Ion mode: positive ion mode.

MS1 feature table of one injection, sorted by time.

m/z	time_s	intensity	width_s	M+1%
355.281	1057	1.3e1	7	-
598.823	1057	1.3e1	4	-
561.495	1057	1.3e1	4	-
606.598	1058	4.0e1	4	-
566.884	1058	3.8e1	3	-
469.929	1058	3.7e1	12	-
401.935	1058	2.7e1	6	-
838.849	1058	2.6e1	5	-
406.319	1058	2.4e1	5	-
734.807	1058	2.7e1	6	-
443.334	1058	1.8e1	4	-
870.783	1058	1.6e1	6	-
362.931	1059	5.1e1	7	-
634.865	1059	3.6e1	6	-
129.988	1059	3.3e1	13	-
802.802	1059	2.3e1	6	-
647.635	1059	1.9e1	4	-
666.823	1059	1.8e1	3	-
706.722	1059	1.6e1	6	-
102.087	1059	1.6e1	5	-
1006.727	1059	1.3e1	3	-
580.568	1059	3.9e1	6	-
664.673	1059	3.2e1	5	-
577.542	1059	2.6e1	5	-
635.637	1059	2.0e1	6	-
567.576	1059	1.9e1	9	-
620.611	1060	4.3e1	10	-
658.617	1060	2.8e1	2	-
534.495	1060	2.2e1	3	-
630.589	1060	2.2e1	4	-
661.631	1060	1.7e1	3	-
684.641	1060	1.4e1	7	-
506.457	1060	1.4e1	4	-
576.541	1060	3.4e1	13	-
619.587	1060	2.6e1	6	-
510.491	1060	2.1e1	5	-
537.912	1060	1.8e1	4	-
496.479	1060	1.4e1	4	-
157.082	1060	1.2e1	4	-
197.981	1060	1.1e1	7	-
688.677	1061	2.8e1	3	-
605.889	1061	1.5e1	5	-
564.542	1062	3.9e1	6	-
538.529	1062	3.8e1	15	-
618.603	1062	3.6e1	14	-
560.519	1062	3.0e1	3	-
480.441	1062	1.3e1	5	-
217.109	1062	2.5e1	7	-
704.701	1062	2.1e1	4	-
581.597	1062	1.7e1	6	-
608.605	1063	4.9e1	8	-
676.660	1063	3.5e1	5	-
524.510	1063	2.8e1	5	-
601.519	1063	1.5e1	5	-
583.482	1063	1.1e1	3	-
649.642	1063	2.7e1	3	-
537.508	1063	2.1e1	5	-
575.532	1063	2.0e1	10	-
601.540	1063	2.0e1	8	-
645.613	1063	1.3e1	7	-
634.625	1064	4.5e1	5	-
674.660	1064	2.5e1	2	-
512.519	1064	2.4e1	9	-
494.464	1064	1.6e1	5	-
555.559	1064	1.6e1	6	-
569.859	1064	1.3e1	4	-
592.564	1064	3.8e1	5	-
554.568	1064	3.3e1	4	-
630.583	1064	3.2e1	3	56
662.652	1064	3.0e1	4	-
574.539	1064	2.7e1	6	-
588.541	1064	2.7e1	8	-
215.127	1064	2.4e1	4	-
522.493	1064	2.3e1	5	-
591.562	1064	2.2e1	3	-
526.427	1064	1.0e1	6	-
557.452	1064	9.6e0	5	-
636.641	1065	3.9e1	3	-
618.593	1065	3.7e1	8	-
549.508	1065	2.6e1	4	-
520.479	1065	1.9e1	3	-
572.510	1065	1.7e1	8	-
527.418	1065	1.2e1	2	-
609.606	1065	2.7e1	2	-
559.494	1065	2.0e1	5	-
577.546	1065	1.7e1	3	-
443.349	1065	1.4e1	4	-
650.652	1066	3.0e1	5	-
692.711	1066	2.3e1	5	-
661.657	1066	2.1e1	4	-
534.502	1066	1.9e1	3	-
691.660	1066	1.7e1	6	-
530.824	1066	1.5e1	4	-
540.540	1066	4.3e1	5	-
660.635	1066	2.7e1	6	-
686.634	1066	1.7e1	3	-
622.628	1067	4.6e1	11	-
273.173	1067	3.6e1	3	-
485.800	1069	3.7e1	2	-
103.508	1069	4.2e1	2	-
